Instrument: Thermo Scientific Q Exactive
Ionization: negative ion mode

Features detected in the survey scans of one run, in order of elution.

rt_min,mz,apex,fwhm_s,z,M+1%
14.34,220.899,3.1e5,16,-,-
14.34,775.067,2.9e5,5,-,-
14.34,817.942,2.4e5,12,-,-
14.34,78.981,2.4e5,18,-,-
14.34,480.968,2.3e5,22,-,-
14.34,80.963,1.4e5,23,-,-
14.34,657.497,1.3e5,10,-,-
14.36,713.959,9.0e5,13,-,-
14.36,386.942,8.7e5,14,-,-
14.36,561.482,7.0e5,12,-,-
14.36,521.025,6.9e5,9,-,-
14.36,480.023,6.4e5,8,-,-
14.36,614.019,6.1e5,9,2,49
14.36,276.949,6.1e5,10,-,-
14.36,585.040,5.9e5,8,-,-
14.36,263.475,5.7e5,8,-,-
14.36,573.017,5.3e5,6,-,-
14.36,509.947,5.1e5,13,-,-
14.36,198.918,5.0e5,10,-,-
14.36,293.486,4.8e5,9,-,-
14.36,795.961,4.4e5,6,-,-
14.36,98.974,4.4e5,12,-,-
14.36,520.480,4.3e5,10,-,-
14.36,358.953,4.2e5,10,-,-
14.36,509.448,3.9e5,10,-,-
14.36,655.020,3.7e5,6,-,-
14.36,179.049,3.5e5,16,-,-
14.36,604.877,3.5e5,10,-,-
14.36,610.929,3.4e5,10,-,-
14.36,812.931,3.3e5,18,-,-
14.36,283.028,3.3e5,16,-,-
14.36,725.990,2.9e5,8,-,-
14.36,365.031,2.8e5,8,-,-
14.36,358.869,2.8e5,5,-,-
14.36,691.962,2.6e5,8,-,-
14.36,283.109,2.5e5,18,-,-
14.36,733.013,2.5e5,33,-,-
14.36,258.913,1.5e5,13,-,-
14.39,591.950,8.1e5,14,-,-
14.39,82.003,6.2e5,16,-,-
14.39,532.015,4.6e5,8,-,-
14.39,468.446,4.0e5,8,-,-
14.39,550.449,3.2e5,9,-,-
14.39,522.874,2.6e5,8,-,-
14.39,591.451,1.5e5,12,-,-
14.39,768.885,1.4e5,9,-,-
14.39,364.736,1.4e5,12,-,-
14.39,643.486,1.4e5,6,-,-
14.41,544.940,1.0e6,18,-,-
14.41,648.925,7.2e5,9,-,-
14.41,194.946,7.1e5,13,-,-
14.41,708.946,5.7e5,12,-,-
14.41,160.962,5.4e5,10,-,-
14.41,602.482,5.2e5,11,-,-
14.41,730.927,5.0e5,10,-,-
14.41,664.970,4.2e5,5,-,-
14.41,836.949,4.1e5,13,-,-
14.41,521.969,3.8e5,14,-,-
14.41,648.842,3.1e5,5,-,-
14.41,558.936,3.1e5,9,-,-
14.41,302.903,3.1e5,7,-,-
14.41,550.613,3.0e5,8,-,-
14.41,735.940,2.9e5,8,-,-
14.41,268.942,2.9e5,12,-,-
14.41,679.088,2.8e5,8,-,-
14.41,336.887,2.8e5,8,-,-
14.41,643.988,2.7e5,7,-,-
14.41,790.948,2.6e5,9,-,-
14.41,340.916,2.5e5,9,-,-
14.41,715.456,1.7e5,12,-,-
14.41,500.893,1.7e5,5,-,-
14.41,603.028,1.5e5,6,-,-
14.41,599.937,1.3e5,8,-,-
14.43,626.943,8.6e5,17,-,-
14.43,662.961,7.9e5,11,-,-
14.43,280.978,7.9e5,53,-,-
14.43,755.957,6.5e5,17,-,-
14.43,468.697,6.0e5,26,-,-
14.43,856.894,4.2e5,12,-,-
14.43,692.889,4.0e5,12,-,-
14.43,517.933,4.0e5,10,-,-
14.43,457.955,3.9e5,13,-,-
14.43,961.964,3.9e5,12,-,-
14.43,487.923,3.6e5,8,-,-
14.43,674.455,3.5e5,9,-,-
14.43,633.452,2.9e5,10,-,-
14.43,938.896,2.9e5,14,-,-
14.43,540.459,2.8e5,8,-,-
14.43,632.453,2.5e5,8,-,-
14.43,440.872,2.4e5,12,-,-
14.43,629.947,1.6e5,12,-,-
14.43,365.182,1.4e5,8,-,-
14.43,815.014,1.3e5,14,-,-
14.45,498.956,9.8e5,14,-,-
14.45,673.951,9.3e5,14,-,-
14.45,895.017,6.0e5,22,-,-
14.45,774.892,5.3e5,13,-,-
14.45,509.989,5.1e5,26,-,-
14.45,238.910,4.6e5,13,-,-
14.45,820.961,4.4e5,21,-,-
14.45,703.964,3.8e5,13,-,-
14.45,488.983,3.8e5,7,-,-
14.45,651.929,3.6e5,11,-,-
14.45,438.478,3.4e5,8,-,-
14.45,226.027,3.4e5,16,-,-
14.45,744.924,1.6e5,9,-,-
14.45,744.963,1.2e5,16,-,-
14.47,621.961,1.1e6,17,-,-
14.47,362.981,8.0e5,51,-,-
14.47,650.012,6.1e5,26,1,58
14.47,570.987,4.9e5,8,-,-
14.47,479.479,4.1e5,12,-,-
14.47,582.965,3.7e5,17,-,-
14.47,754.944,3.0e5,13,-,-
14.47,977.019,2.9e5,20,-,-
14.47,697.955,2.5e5,16,-,-
14.47,640.938,1.6e5,12,-,-
14.47,212.090,1.6e5,8,-,-
14.50,813.014,1.1e6,36,-,-
14.50,562.971,6.8e5,25,-,-
14.50,623.968,5.2e5,9,-,-
14.50,732.015,5.1e5,12,-,-
14.50,97.000,4.5e5,17,-,-
14.50,530.971,4.4e5,14,-,-
14.50,424.982,4.4e5,9,-,-
14.50,779.960,4.2e5,16,-,-
14.50,834.913,3.9e5,9,-,-
14.50,756.458,3.8e5,10,-,-
14.50,604.474,3.7e5,14,-,-
14.50,918.950,3.4e5,11,-,-
14.50,849.939,3.3e5,4,-,-
14.50,861.962,3.3e5,12,-,-
14.50,551.491,3.2e5,10,-,-
14.50,902.961,3.2e5,21,-,-
14.50,738.961,3.1e5,20,-,-
14.50,681.982,3.1e5,8,-,-
14.50,800.048,1.6e5,13,-,-
14.50,178.897,1.3e5,9,-,-
14.50,426.960,1.3e5,10,-,-
14.52,849.980,7.7e5,17,2,59
14.52,890.981,6.7e5,12,-,-
14.52,715.958,6.2e5,21,-,-
14.52,856.977,5.8e5,20,-,-
14.52,581.460,4.4e5,17,-,-
14.52,390.000,4.3e5,21,-,-
14.52,633.494,3.4e5,10,-,-
14.54,591.991,1.0e6,37,2,36
14.54,645.474,6.8e5,16,-,-
14.54,616.496,5.8e5,5,-,-
14.54,284.962,5.5e5,18,-,-
14.54,551.445,5.3e5,18,-,-
14.54,797.500,4.9e5,12,-,-
14.54,686.477,4.7e5,17,-,-
14.54,931.981,4.5e5,9,-,-
14.54,768.480,4.5e5,10,-,-
14.54,809.482,4.3e5,14,-,-
14.54,622.462,3.2e5,9,-,-
14.54,209.999,1.7e5,13,-,-
14.56,808.979,9.5e5,20,-,-
14.56,469.354,8.7e5,27,-,-
14.56,879.001,7.2e5,34,-,-
14.56,142.075,6.8e5,29,-,-
14.56,756.499,5.9e5,29,-,-
14.56,569.005,4.6e5,14,-,-
14.56,879.961,4.5e5,22,-,-
14.56,612.974,3.8e5,9,-,-
14.56,846.029,1.3e5,16,-,-
14.58,209.004,7.7e5,61,-,-
14.58,727.477,4.9e5,28,-,-
14.58,715.498,4.9e5,20,-,-
14.60,444.041,3.8e5,7,-,-
14.60,526.987,3.6e5,16,-,-
14.60,97.026,3.0e5,10,-,-
14.60,837.958,2.9e5,14,-,-
14.60,734.012,1.8e5,12,-,-
14.63,144.024,6.7e5,5,-,-
14.63,570.092,4.8e5,10,-,-
14.63,550.627,3.9e5,13,-,-
14.63,181.034,1.6e5,30,-,-
14.65,122.985,5.8e5,10,-,-
14.65,674.496,5.6e5,7,-,-
14.65,920.084,5.3e5,12,-,-
14.65,741.004,4.5e5,27,-,-
14.67,838.083,1.0e6,10,1,34
14.67,493.993,5.8e5,38,-,-
14.67,124.001,5.4e5,37,-,-
14.67,488.088,3.7e5,7,-,-
14.67,171.139,3.6e5,8,-,-
14.67,764.025,3.2e5,11,-,-
14.67,899.010,2.9e5,9,-,-
14.67,694.003,2.8e5,18,-,-
14.67,891.484,2.1e5,17,-,-
14.67,92.975,1.4e5,13,-,-
14.71,469.362,6.9e5,17,-,-
14.71,698.498,5.1e5,12,-,-
14.71,739.500,4.8e5,21,-,-
14.71,551.455,4.0e5,18,-,-
14.71,961.006,3.1e5,15,-,-
14.71,699.000,1.7e5,29,-,-
14.74,645.517,8.6e5,12,-,-
14.74,390.034,6.5e5,47,-,-
14.74,832.981,3.4e5,7,-,-
14.74,703.512,3.1e5,12,-,-
14.74,387.784,1.4e5,38,-,-
14.76,838.502,4.7e5,19,-,-
14.76,791.981,4.0e5,11,-,-
14.76,227.086,3.3e5,42,-,-
14.76,563.012,2.9e5,20,-,-
14.78,510.024,7.9e5,45,-,-
14.78,810.023,5.7e5,15,-,-
14.78,851.025,5.3e5,32,-,-
14.78,709.979,3.7e5,15,-,-
14.78,140.009,3.1e5,17,-,-
14.78,962.550,3.0e5,18,-,-
14.78,781.002,1.7e5,32,-,-
14.78,715.655,1.5e5,23,-,-
14.80,444.984,6.1e5,41,-,-
14.80,141.124,2.5e5,46,-,-
14.83,920.502,3.4e5,15,-,-
14.83,97.346,1.3e5,24,-,-
14.85,891.525,1.1e6,25,-,-
14.85,428.022,1.0e6,46,1,17
14.85,455.013,9.1e5,28,-,-
14.85,82.003,7.1e5,21,-,-
14.85,973.527,6.2e5,22,2,100
14.85,867.017,4.4e5,18,-,-
14.85,949.019,4.1e5,13,-,-
14.85,633.553,3.0e5,23,-,-
14.85,776.008,2.7e5,19,-,-
14.85,928.032,1.5e5,21,-,-
14.87,837.999,9.1e5,36,-,-
14.87,932.526,8.5e5,28,-,-
14.87,533.990,7.0e5,11,-,-
14.87,308.031,6.3e5,26,-,-
14.87,616.496,4.9e5,11,-,-
14.87,972.982,2.4e5,25,-,-
14.87,715.639,2.1e5,17,-,-
14.89,728.022,4.5e5,9,-,-
14.91,715.539,8.7e5,22,-,-
14.91,632.523,4.0e5,27,-,-
14.91,862.504,3.6e5,12,-,-
14.91,155.032,3.1e5,28,-,-
14.91,714.424,2.9e5,12,-,-
14.91,961.505,2.4e5,9,-,-
14.91,817.009,1.8e5,12,-,-
14.91,902.959,1.7e5,13,-,-
14.91,882.050,1.3e5,24,-,-
14.94,744.012,7.8e5,15,-,-
14.94,550.611,6.3e5,13,-,-
14.94,715.496,4.1e5,12,-,-
14.94,785.515,3.7e5,18,-,-
14.94,800.048,3.4e5,7,-,-
14.94,691.185,2.2e5,35,-,-
14.96,963.051,4.5e5,10,-,-
14.96,821.503,4.2e5,10,-,-
14.96,140.977,2.2e5,18,-,-
14.96,255.233,1.5e5,7,-,-
14.98,633.535,4.9e5,21,-,-
14.98,908.018,4.3e5,21,-,-
14.98,209.999,2.1e5,15,-,-
15.01,141.052,2.9e5,7,-,-
15.01,197.049,2.5e5,26,-,-
15.01,908.517,1.8e5,11,-,-
15.02,921.047,6.4e5,7,-,-
15.02,171.139,2.8e5,9,-,-
15.02,627.976,1.8e5,18,-,-
15.02,224.130,1.5e5,5,-,-
15.02,674.036,9.5e5,24,-,-
15.02,826.014,6.2e5,13,-,-
15.02,718.046,5.3e5,6,-,-
15.02,701.022,3.7e5,7,-,-
15.02,867.517,3.2e5,22,-,-
15.03,386.774,1.1e6,3,-,-
15.03,472.036,6.9e5,35,-,-
15.03,468.694,5.7e5,3,-,-
15.03,920.000,5.6e5,31,-,-
15.03,810.023,5.4e5,3,-,-
15.03,633.546,4.8e5,4,-,-
15.03,798.544,4.5e5,7,-,-
15.03,715.652,2.5e5,4,-,-
15.03,690.993,1.6e5,30,-,-
15.03,504.995,1.5e5,8,-,-
15.03,862.003,9.8e5,15,-,-
15.03,619.019,6.0e5,2,-,-
15.03,537.016,5.6e5,6,-,-
15.03,577.548,1.3e5,31,-,-
15.04,551.447,7.0e5,4,-,-
15.04,674.538,6.3e5,6,-,-
15.04,973.527,6.2e5,3,-,-
15.04,659.000,3.7e5,6,-,-
15.04,744.513,3.7e5,7,-,-
15.04,944.005,5.5e5,7,2,65
15.04,928.030,3.7e5,1,-,-
15.04,673.027,3.0e5,23,-,-
15.04,364.978,2.0e5,3,-,-
15.05,780.000,1.1e6,22,2,77
15.05,881.048,8.6e5,30,-,-
15.05,785.014,6.9e5,6,-,-
15.05,703.010,5.6e5,5,-,-
15.05,879.502,4.5e5,3,-,-
15.05,155.032,3.5e5,2,-,-
15.05,826.515,3.4e5,3,-,-
15.05,608.989,3.0e5,2,-,-
15.05,961.965,1.8e5,4,-,-
15.05,374.004,1.4e5,4,-,-
15.06,657.497,5.5e5,4,-,-
15.06,417.322,5.2e5,31,-,-
15.06,662.009,5.2e5,9,2,98
15.06,732.015,4.4e5,4,-,-
15.06,592.493,3.5e5,3,-,-
15.06,977.020,2.5e5,5,-,-
15.06,908.517,1.6e5,2,-,-
15.06,895.016,4.4e5,4,-,-
15.06,621.007,3.4e5,2,-,-
15.06,306.197,2.4e5,20,-,-
15.06,949.518,1.7e5,15,-,-
15.06,962.551,1.6e5,2,-,-
15.07,892.026,5.4e5,23,-,-
15.07,739.500,5.2e5,3,-,-
15.07,897.498,4.4e5,54,-,-
15.07,604.515,4.1e5,4,2,86
15.07,646.017,3.9e5,2,-,-
15.07,921.548,3.2e5,4,-,-
15.07,887.029,2.9e5,12,-,-
15.07,694.004,2.2e5,2,-,-
15.07,805.027,1.6e5,3,-,-
15.07,698.498,6.6e5,7,-,-
15.07,486.005,5.4e5,5,-,-
15.07,82.003,5.2e5,2,-,-
15.07,650.011,4.7e5,3,1,61
15.07,592.028,3.0e5,9,-,-
15.07,645.475,2.9e5,9,-,-
15.07,768.482,2.0e5,4,-,-
15.07,714.435,1.5e5,5,-,-
15.07,769.525,1.4e5,2,-,-
15.08,632.951,8.9e5,7,-,-
15.08,813.014,8.8e5,5,-,-
15.08,823.007,4.4e5,2,-,-
15.08,903.504,4.2e5,3,-,-
15.08,632.532,3.8e5,4,1,65
15.08,776.006,3.6e5,1,-,-
15.08,873.983,3.5e5,2,-,-
15.08,305.856,1.6e5,6,-,-
15.08,387.262,9.9e5,2,-,-
15.08,468.708,9.2e5,3,-,-
15.08,568.009,5.7e5,5,1,23
15.08,687.020,5.3e5,2,-,-
15.08,846.029,3.7e5,3,-,-
15.08,703.511,2.5e5,2,-,-
15.08,809.483,2.3e5,4,-,-
15.08,918.980,2.2e5,4,-,-
15.08,292.003,1.5e5,6,-,-
15.09,862.504,3.5e5,2,-,-
15.09,590.966,3.3e5,2,-,-
15.09,754.974,2.8e5,4,-,-
15.09,686.477,2.7e5,2,-,-
15.09,746.984,1.4e5,4,-,-
15.09,534.493,3.2e5,2,-,-
15.09,861.961,2.4e5,3,-,-
15.09,902.961,1.4e5,3,-,-
15.09,972.980,1.3e5,3,-,-
15.10,469.354,7.1e5,2,-,-
15.10,575.494,4.8e5,2,-,-
15.10,313.104,4.3e5,6,-,-
15.10,727.478,3.7e5,2,-,-
15.10,604.473,2.6e5,4,-,-
15.10,92.975,2.3e5,4,-,-
15.10,554.011,1.4e5,6,-,-
15.10,375.179,1.3e5,9,-,-
15.10,386.789,8.5e5,2,-,-
15.10,926.965,5.1e5,4,-,-
15.10,468.713,4.7e5,3,-,-
15.10,562.970,4.0e5,4,-,-
15.10,672.969,3.1e5,6,-,-
15.10,521.969,2.8e5,2,-,-
15.10,524.994,2.2e5,6,-,-
15.11,238.994,1.0e6,10,-,-
15.11,404.003,4.8e5,5,-,-
15.11,709.979,4.6e5,4,-,-
15.11,627.975,3.6e5,5,-,-
15.11,750.979,3.4e5,5,-,-
15.11,472.003,2.3e5,6,-,-
15.11,914.984,2.3e5,2,-,-
15.11,693.976,2.1e5,4,-,-
15.11,696.989,5.3e5,6,-,-
15.11,635.014,5.2e5,48,-,-
15.11,594.990,4.5e5,2,-,-
15.11,832.981,3.6e5,3,-,-
15.11,261.979,3.0e5,15,-,-
15.11,198.975,2.8e5,2,-,-
15.11,836.977,2.5e5,3,-,-
15.11,856.976,2.1e5,5,-,-
15.12,614.986,5.6e5,9,-,-
15.12,182.013,4.1e5,14,-,-
15.12,668.976,3.4e5,6,-,-
15.12,149.055,2.6e5,51,-,-
15.12,754.945,2.4e5,1,-,-
15.12,155.032,2.3e5,3,-,-
15.12,471.008,1.8e5,3,-,-
15.12,533.991,6.7e5,6,-,-
